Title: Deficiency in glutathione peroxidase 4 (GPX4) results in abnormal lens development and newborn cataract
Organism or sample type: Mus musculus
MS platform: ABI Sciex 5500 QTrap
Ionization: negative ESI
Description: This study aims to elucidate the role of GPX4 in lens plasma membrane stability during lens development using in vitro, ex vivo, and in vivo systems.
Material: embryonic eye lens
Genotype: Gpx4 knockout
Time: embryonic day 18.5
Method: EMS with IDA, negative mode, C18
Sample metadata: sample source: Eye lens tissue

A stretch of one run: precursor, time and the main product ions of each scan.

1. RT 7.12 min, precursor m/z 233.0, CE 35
peak_mz:
128.3; 130.0; 143.0; 166.4; 172.4; 173.1; 186.4; 187.1; 189.0; 192.3; 204.5; 212.4; 214.3; 215.2
Abundance:
8; 14; 4; 8; 11; 3; 55; 12; 3; 16; 25; 15; 100; 9

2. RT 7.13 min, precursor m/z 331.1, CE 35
peak_mz:
186.3; 204.5; 206.3; 214.4; 216.3; 234.3; 244.3; 246.4; 248.5; 250.3; 270.4; 290.4; 310.4; 312.4
Abundance:
8; 9; 13; 9; 27; 19; 9; 17; 8; 11; 22; 32; 100; 9

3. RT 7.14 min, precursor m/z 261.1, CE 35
peak_mz:
154.3; 156.3; 172.3; 192.5; 194.8; 196.3; 200.4; 212.3; 213.5; 214.4; 216.4; 220.3; 240.3
Abundance:
26; 4; 3; 2; 2; 5; 3; 4; 7; 100; 5; 8; 13

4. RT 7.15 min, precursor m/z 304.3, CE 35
peak_mz:
148.1; 196.2; 197.4; 220.2
Abundance:
26; 47; 100; 24

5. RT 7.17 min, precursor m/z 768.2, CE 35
peak_mz:
300.6; 302.9; 314.4; 335.3; 358.8; 435.7; 447.5; 467.8; 495.4; 565.1; 567.2; 583.6; 707.5; 768.3
Abundance:
25; 24; 26; 21; 21; 34; 31; 35; 25; 100; 26; 27; 22; 85

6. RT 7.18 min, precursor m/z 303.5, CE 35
peak_mz:
154.1; 155.2; 196.4; 197.2
Abundance:
44; 11; 100; 22

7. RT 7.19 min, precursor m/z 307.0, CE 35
peak_mz:
138.2; 152.1; 178.5; 182.4; 198.3; 202.5; 214.5; 222.1; 236.6; 238.1; 242.4; 246.4; 266.3; 286.5
Abundance:
21; 35; 22; 19; 25; 22; 36; 20; 24; 18; 29; 22; 79; 100

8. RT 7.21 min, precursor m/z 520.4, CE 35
peak_mz:
155.4; 214.5; 302.7; 303.7; 329.3; 336.3; 358.5; 359.5; 374.3; 376.6; 399.7; 473.7; 500.4; 501.7
Abundance:
30; 23; 61; 91; 17; 17; 30; 88; 24; 18; 31; 18; 21; 100

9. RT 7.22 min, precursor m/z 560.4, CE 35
peak_mz:
302.5; 303.8; 307.3; 333.3; 336.4; 346.4; 362.6; 376.4; 396.5; 434.3; 480.5; 520.4; 540.5; 560.5
Abundance:
78; 41; 34; 37; 54; 48; 37; 69; 95; 38; 38; 35; 46; 100

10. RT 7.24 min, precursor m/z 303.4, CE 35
peak_mz:
154.2; 196.4; 238.0; 256.3; 303.8
Abundance:
21; 59; 2; 11; 100

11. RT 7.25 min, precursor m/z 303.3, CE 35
peak_mz:
138.2; 154.3; 196.3; 220.2; 256.5
Abundance:
4; 47; 100; 2; 44

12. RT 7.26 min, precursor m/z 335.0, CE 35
peak_mz:
178.3; 186.4; 202.6; 210.4; 230.4; 250.5; 266.2; 270.5; 274.2; 290.4; 294.3; 306.4; 314.5; 316.5
Abundance:
12; 21; 13; 32; 22; 18; 12; 14; 24; 18; 23; 16; 100; 27

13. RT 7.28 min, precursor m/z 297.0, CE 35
peak_mz:
160.9; 166.3; 172.4; 192.5; 216.4; 228.4; 232.3; 236.4; 250.3; 252.5; 256.4; 276.4; 278.5; 297.3
Abundance:
36; 28; 18; 33; 37; 18; 100; 33; 48; 39; 57; 76; 31; 41

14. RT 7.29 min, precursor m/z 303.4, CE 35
peak_mz:
154.3; 196.4; 197.1; 199.9; 222.5; 232.0; 238.2; 239.2; 256.5; 257.0; 282.3
Abundance:
64; 100; 3; 9; 25; 3; 16; 5; 20; 4; 34

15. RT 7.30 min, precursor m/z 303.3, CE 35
peak_mz:
154.3; 196.3
Abundance:
100; 70

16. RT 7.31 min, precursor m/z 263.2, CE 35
peak_mz:
134.0; 152.3; 154.3; 156.4; 158.5; 178.4; 192.3; 194.4; 199.2; 214.4; 216.4; 218.7; 222.3; 242.3
Abundance:
7; 7; 8; 8; 8; 15; 7; 23; 9; 15; 14; 12; 53; 100

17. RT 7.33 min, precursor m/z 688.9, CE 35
peak_mz:
424.4; 440.5; 444.3; 464.4; 469.9; 472.7; 473.7; 484.5; 502.4; 504.5; 524.6; 628.6; 668.7; 688.7
Abundance:
37; 28; 46; 36; 37; 53; 71; 37; 31; 46; 45; 50; 92; 100

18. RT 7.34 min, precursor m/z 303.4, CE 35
peak_mz:
154.2; 196.4; 222.3; 238.5
Abundance:
50; 100; 24; 38

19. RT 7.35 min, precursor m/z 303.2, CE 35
peak_mz:
154.2; 176.1; 196.4; 197.2; 199.1; 214.5; 236.8; 238.4; 239.3; 256.3; 258.8; 262.8; 282.4
Abundance:
57; 3; 100; 5; 5; 19; 4; 24; 3; 17; 5; 3; 18

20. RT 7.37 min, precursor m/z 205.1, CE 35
peak_mz:
112.4; 116.3; 119.4; 120.4; 132.1; 136.4; 140.1; 145.1; 156.4; 160.3; 164.3; 176.3; 184.3; 186.3
Abundance:
9; 48; 6; 51; 12; 26; 25; 9; 20; 25; 100; 16; 85; 10

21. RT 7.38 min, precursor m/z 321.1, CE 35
peak_mz:
147.5; 176.3; 186.5; 196.4; 216.4; 232.4; 236.5; 240.4; 260.5; 272.4; 280.4; 300.4; 301.3; 302.5
Abundance:
42; 22; 25; 22; 43; 45; 24; 23; 67; 15; 66; 100; 21; 28

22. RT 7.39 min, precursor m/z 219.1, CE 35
peak_mz:
154.3; 155.4; 156.4; 170.5; 171.5; 172.5; 178.7; 198.3
Abundance:
26; 4; 5; 3; 10; 100; 6; 7

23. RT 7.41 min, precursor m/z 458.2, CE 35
peak_mz:
180.6; 210.5; 291.7; 298.4; 321.6; 324.2; 345.3; 353.4; 357.5; 377.4; 397.6; 411.7; 417.5; 437.7
Abundance:
62; 42; 35; 44; 46; 100; 52; 48; 87; 65; 31; 50; 87; 60

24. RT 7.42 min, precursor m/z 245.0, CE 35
peak_mz:
146.5; 160.1; 164.4; 176.4; 178.5; 180.2; 180.8; 184.5; 195.8; 203.9; 204.5; 216.2; 224.2; 226.7
Abundance:
20; 21; 7; 14; 25; 100; 20; 27; 14; 8; 55; 13; 62; 12

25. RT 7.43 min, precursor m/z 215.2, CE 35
peak_mz:
153.9; 154.5; 155.4; 156.4; 157.2; 158.0; 196.2
Abundance:
2; 23; 48; 100; 5; 20; 8

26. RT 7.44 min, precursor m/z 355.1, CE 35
peak_mz:
187.0; 204.5; 210.4; 224.2; 230.5; 248.4; 250.6; 266.5; 274.4; 294.3; 306.6; 314.4; 326.4; 334.5
Abundance:
11; 28; 38; 14; 92; 16; 19; 14; 12; 21; 20; 100; 27; 90

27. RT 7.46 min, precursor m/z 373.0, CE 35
peak_mz:
220.4; 228.4; 248.5; 254.5; 264.5; 266.2; 268.5; 292.3; 304.4; 308.4; 312.4; 332.5; 352.4; 354.4
Abundance:
15; 68; 67; 25; 16; 14; 56; 9; 40; 19; 39; 97; 100; 19

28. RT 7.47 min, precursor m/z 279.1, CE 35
peak_mz:
162.2; 166.5; 174.4; 194.8; 196.2; 198.3; 210.4; 214.2; 218.3; 230.3; 230.8; 232.1; 238.4; 258.4
Abundance:
12; 15; 14; 29; 12; 13; 17; 27; 40; 13; 17; 100; 71; 72

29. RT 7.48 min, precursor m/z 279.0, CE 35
peak_mz:
132.5; 174.3; 182.0; 190.3; 192.6; 193.7; 194.4; 210.6; 214.3; 218.3; 230.1; 232.2; 238.3; 258.4
Abundance:
12; 36; 22; 26; 49; 11; 37; 12; 24; 12; 15; 100; 64; 50

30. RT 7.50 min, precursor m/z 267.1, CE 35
peak_mz:
136.4; 152.1; 162.3; 164.2; 168.5; 178.3; 182.5; 194.6; 198.4; 202.5; 206.1; 220.6; 226.6; 246.3
Abundance:
26; 39; 39; 98; 35; 33; 30; 26; 78; 28; 33; 50; 100; 98

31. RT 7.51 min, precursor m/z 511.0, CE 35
peak_mz:
306.4; 324.3; 326.4; 330.4; 346.4; 366.5; 370.3; 390.4; 406.4; 410.3; 430.4; 450.5; 470.4; 490.5
Abundance:
55; 38; 62; 54; 100; 50; 39; 57; 40; 42; 55; 97; 79; 100

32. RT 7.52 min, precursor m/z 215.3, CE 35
peak_mz:
154.1; 155.4; 156.4; 166.1; 196.2
Abundance:
18; 29; 100; 3; 6

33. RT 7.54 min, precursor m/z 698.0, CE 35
peak_mz:
318.6; 340.5; 360.9; 371.4; 378.5; 380.4; 400.4; 433.5; 453.7; 467.4; 507.4; 589.8; 637.6; 677.6
Abundance:
51; 85; 73; 56; 56; 77; 77; 53; 52; 75; 56; 72; 100; 80

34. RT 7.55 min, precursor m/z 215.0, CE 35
peak_mz:
152.4; 154.4; 155.4; 156.4; 157.4; 170.2; 194.4; 195.2; 215.3
Abundance:
13; 82; 27; 100; 13; 3; 20; 6; 41

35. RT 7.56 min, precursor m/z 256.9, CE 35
peak_mz:
122.4; 124.6; 154.3; 168.8; 188.3; 192.3; 196.5; 210.6; 214.2; 216.4; 228.3; 236.5; 238.5; 256.5
Abundance:
8; 16; 97; 6; 6; 14; 89; 8; 6; 24; 10; 12; 30; 100

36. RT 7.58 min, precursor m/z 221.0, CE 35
peak_mz:
136.4; 150.0; 154.3; 155.2; 156.4; 160.4; 172.4; 174.3; 176.4; 180.3; 181.0; 192.2; 200.1; 221.3
Abundance:
23; 11; 100; 11; 60; 33; 45; 27; 53; 44; 11; 22; 10; 16

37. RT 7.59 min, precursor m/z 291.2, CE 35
peak_mz:
186.4; 202.3; 206.3; 208.4; 218.6; 222.4; 226.4; 230.3; 246.5; 246.8; 250.4; 262.3; 270.4; 271.6
Abundance:
100; 20; 28; 30; 10; 23; 22; 47; 9; 15; 35; 11; 68; 9

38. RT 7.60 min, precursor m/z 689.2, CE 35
peak_mz:
280.8; 297.7; 298.6; 342.4; 360.5; 369.1; 473.7; 504.4; 524.4; 548.6; 588.5; 608.5; 628.7; 668.7
Abundance:
32; 62; 100; 34; 28; 38; 27; 33; 28; 28; 36; 27; 30; 30

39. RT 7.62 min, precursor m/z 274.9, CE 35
peak_mz:
126.2; 168.4; 170.4; 171.0; 174.3; 178.5; 186.5; 194.7; 210.4; 214.3; 228.5; 232.2; 234.4; 254.4
Abundance:
19; 16; 18; 16; 20; 13; 11; 10; 21; 23; 16; 41; 43; 100

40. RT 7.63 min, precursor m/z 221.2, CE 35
peak_mz:
112.2; 132.0; 134.5; 136.3; 154.3; 156.4; 161.1; 162.3; 172.4; 176.4; 180.3; 192.4; 200.5; 221.3
Abundance:
20; 28; 12; 100; 93; 59; 31; 10; 21; 45; 66; 27; 54; 23

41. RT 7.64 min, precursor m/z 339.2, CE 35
peak_mz:
110.4; 162.4; 170.3; 214.4; 248.2; 254.4; 258.3; 270.3; 278.3; 288.3; 290.4; 298.3; 318.4; 320.6
Abundance:
17; 60; 10; 35; 12; 30; 21; 12; 35; 10; 12; 100; 75; 25

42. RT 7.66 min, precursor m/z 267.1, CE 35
peak_mz:
130.5; 132.7; 134.4; 162.5; 164.4; 178.7; 182.3; 186.7; 198.3; 206.6; 216.9; 218.6; 226.4; 246.3
Abundance:
37; 31; 32; 43; 21; 25; 33; 21; 25; 100; 42; 54; 93; 81

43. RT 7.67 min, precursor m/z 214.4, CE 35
peak_mz:
155.4; 214.6
Abundance:
100; 28

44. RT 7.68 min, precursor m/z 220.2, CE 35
peak_mz:
124.3; 154.3; 155.2; 156.4; 157.3; 171.4; 172.4; 173.4; 175.3; 189.3; 199.2; 220.5
Abundance:
4; 3; 28; 3; 3; 29; 23; 100; 4; 2; 9; 4

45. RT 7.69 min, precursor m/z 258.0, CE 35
peak_mz:
154.3; 155.3; 196.4; 197.3; 198.4; 210.5; 211.2; 211.7; 213.5; 217.7; 239.4
Abundance:
27; 64; 28; 100; 6; 10; 23; 5; 6; 6; 24

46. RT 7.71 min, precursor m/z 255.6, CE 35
peak_mz:
192.1; 211.0; 215.1; 255.6
Abundance:
2; 1; 5; 100

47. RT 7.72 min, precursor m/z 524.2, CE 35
peak_mz:
246.5; 311.6; 316.5; 319.4; 339.5; 363.4; 379.4; 399.5; 405.9; 423.7; 443.4; 463.4; 483.4; 503.4
Abundance:
28; 31; 38; 35; 39; 26; 75; 25; 32; 32; 100; 49; 47; 43

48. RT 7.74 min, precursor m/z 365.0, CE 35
peak_mz:
220.5; 236.3; 240.3; 244.4; 260.3; 280.3; 284.5; 292.4; 300.5; 304.5; 316.3; 318.2; 324.4; 344.4
Abundance:
27; 13; 25; 15; 14; 11; 21; 10; 20; 79; 31; 10; 66; 100

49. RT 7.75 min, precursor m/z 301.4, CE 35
peak_mz:
198.3; 216.4; 254.5
Abundance:
2; 3; 100

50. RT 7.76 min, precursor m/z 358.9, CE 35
peak_mz:
232.4; 250.5; 254.2; 272.3; 274.2; 278.3; 298.2; 310.4; 314.6; 316.4; 318.5; 330.4; 338.5; 340.5
Abundance:
22; 11; 41; 13; 41; 16; 55; 10; 21; 70; 87; 13; 100; 18

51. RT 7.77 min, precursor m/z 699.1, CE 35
peak_mz:
158.3; 160.4; 408.5; 434.5; 448.4; 452.4; 454.4; 494.4; 510.6; 514.5; 554.6; 578.5; 658.6; 678.6
Abundance:
72; 82; 57; 100; 74; 59; 67; 62; 52; 67; 80; 71; 74; 66

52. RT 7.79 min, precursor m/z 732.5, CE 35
peak_mz:
325.2; 326.1; 356.8; 374.5; 402.5; 410.3; 414.1; 450.4; 468.5; 508.6; 548.5; 666.9; 672.7; 732.7
Abundance:
28; 23; 19; 23; 36; 19; 47; 28; 33; 45; 42; 25; 22; 100

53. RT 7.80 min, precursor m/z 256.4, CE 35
peak_mz:
152.2; 154.3; 155.1; 168.2; 196.3; 197.2; 210.0; 212.1; 216.4; 228.4; 236.4; 238.5; 256.3
Abundance:
5; 90; 9; 3; 100; 4; 6; 2; 17; 9; 7; 31; 51

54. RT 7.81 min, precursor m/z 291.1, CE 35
peak_mz:
166.3; 186.3; 202.4; 204.2; 206.3; 208.4; 210.4; 222.3; 230.4; 246.5; 250.4; 262.5; 270.3; 272.3
Abundance:
14; 100; 7; 11; 19; 12; 7; 7; 23; 9; 30; 21; 40; 7

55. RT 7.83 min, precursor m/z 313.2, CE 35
peak_mz:
164.1; 180.2; 198.4; 204.1; 208.4; 222.4; 228.4; 244.4; 252.5; 266.2; 268.5; 272.4; 292.3; 313.6
Abundance:
26; 25; 50; 63; 78; 29; 37; 48; 46; 40; 40; 90; 100; 52

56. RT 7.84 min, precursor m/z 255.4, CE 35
peak_mz:
206.8; 214.2
Abundance:
100; 14

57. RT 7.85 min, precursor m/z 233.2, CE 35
peak_mz:
100.0; 116.1; 186.7; 192.3; 204.4; 212.4; 214.2; 233.5
Abundance:
16; 52; 21; 12; 82; 37; 100; 52

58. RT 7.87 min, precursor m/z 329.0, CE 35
peak_mz:
132.4; 174.4; 180.4; 184.3; 204.3; 224.5; 244.4; 268.4; 280.5; 282.6; 288.3; 300.4; 308.4; 329.4
Abundance:
12; 11; 13; 11; 26; 14; 15; 26; 14; 100; 23; 12; 80; 24

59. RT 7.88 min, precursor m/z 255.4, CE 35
peak_mz:
170.6; 214.2
Abundance:
100; 33

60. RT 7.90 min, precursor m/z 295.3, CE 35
peak_mz:
132.2; 170.5; 178.5; 190.5; 210.5; 212.5; 230.4; 234.4; 246.7; 250.4; 254.3; 266.3; 274.4; 276.3
Abundance:
24; 17; 21; 64; 33; 21; 100; 70; 26; 33; 77; 24; 37; 25
